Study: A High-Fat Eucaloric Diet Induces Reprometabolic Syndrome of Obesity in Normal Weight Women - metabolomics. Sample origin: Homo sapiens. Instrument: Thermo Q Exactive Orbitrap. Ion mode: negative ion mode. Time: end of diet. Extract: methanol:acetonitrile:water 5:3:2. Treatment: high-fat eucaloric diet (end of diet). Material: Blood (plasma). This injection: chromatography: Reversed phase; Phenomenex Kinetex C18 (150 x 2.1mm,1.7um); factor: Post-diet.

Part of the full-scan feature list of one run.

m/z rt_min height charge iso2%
524.279 1.97 1.5e5 1 -
238.098 1.97 6.2e4 - -
784.513 1.97 5.8e4 - -
295.086 1.97 5.5e4 - -
255.160 1.97 4.9e4 - -
87.839 1.97 3.5e4 - -
150.001 1.97 3.2e5 - -
92.727 1.97 3.1e5 - -
856.512 1.97 2.9e5 1 -
778.562 1.97 2.5e5 1 -
208.105 1.97 2.4e5 - -
832.514 1.97 2.0e5 1 -
199.133 1.97 1.9e5 - -
747.567 1.97 1.9e5 - -
808.514 1.97 1.8e5 1 -
92.839 1.97 1.5e5 - -
500.279 1.97 1.5e5 - -
419.248 1.97 1.4e5 - -
116.924 1.97 1.3e5 - -
761.582 1.97 1.2e5 - -
803.565 1.97 1.2e5 - -
580.327 1.97 1.2e5 - -
92.726 1.97 1.2e5 - -
604.363 1.97 1.0e5 - -
590.347 1.97 1.0e5 - -
381.232 1.97 9.8e4 - -
161.035 1.97 8.1e4 - -
806.499 1.97 8.0e4 - -
526.315 1.97 6.7e4 - -
638.368 1.97 5.4e4 - -
734.498 1.97 5.4e4 - -
371.084 1.97 4.2e4 - -
664.383 1.97 3.9e4 - -
92.950 1.97 3.7e4 - -
373.242 1.98 7.1e4 - -
284.104 1.98 6.1e4 - -
133.059 1.98 5.4e4 - -
184.062 1.98 5.1e4 - -
353.217 1.98 5.0e4 - -
483.245 1.98 4.8e4 - -
189.058 1.98 3.7e4 - -
90.061 1.98 3.3e4 - -
73.028 1.98 2.3e5 - -
200.094 1.98 8.0e4 - -
156.056 1.98 6.4e4 - -
225.113 1.98 5.9e4 - -
142.040 1.98 5.6e4 - -
202.073 1.98 5.0e4 - -
211.134 1.98 4.7e4 - -
325.202 1.98 4.1e4 - -
333.208 1.99 1.7e5 - -
142.019 1.99 1.7e5 - -
294.179 1.99 5.4e4 - -
850.524 1.99 5.4e4 - -
351.221 1.99 5.2e4 - -
235.101 1.99 5.0e4 - -
291.164 1.99 4.7e4 - -
680.415 1.99 4.6e4 - -
125.023 1.99 4.4e4 - -
277.145 1.99 2.8e5 - -
152.034 1.99 1.5e5 - -
321.211 1.99 1.1e5 - -
343.071 1.99 8.2e4 - -
162.055 1.99 5.6e4 - -
652.384 1.99 4.7e4 - -
473.283 2.00 2.4e5 1 -
257.176 2.00 1.8e5 - -
199.170 2.00 1.6e5 - -
646.335 2.00 7.8e4 - -
528.274 2.00 7.0e4 - -
506.326 2.00 7.0e4 - -
357.087 2.00 5.9e4 - -
528.310 2.00 5.5e4 - -
143.045 2.00 5.4e4 - -
633.322 2.00 5.0e4 - -
882.530 2.00 4.9e4 - -
834.612 2.00 4.3e4 - -
433.263 2.01 7.3e4 - -
666.400 2.01 6.1e4 - -
284.195 2.01 4.8e4 - -
127.075 2.01 3.8e4 - -
299.198 2.01 8.9e4 - -
632.319 2.02 1.4e5 - -
507.158 2.02 7.2e4 - -
504.309 2.02 6.6e4 - -
419.230 2.02 5.9e4 - -
300.102 2.02 4.9e4 - -
636.262 2.02 4.6e4 - -
223.020 2.02 4.5e4 - -
864.576 2.02 3.3e4 - -
270.208 2.02 1.8e5 - -
343.213 2.02 1.6e5 - -
885.551 2.02 1.2e5 1 -
804.576 2.02 1.1e5 - -
524.148 2.02 1.0e5 - -
269.176 2.02 7.4e4 - -
417.232 2.02 7.2e4 - -
497.129 2.02 7.1e4 - -
599.321 2.03 7.7e4 - -
431.247 2.03 5.4e4 - -
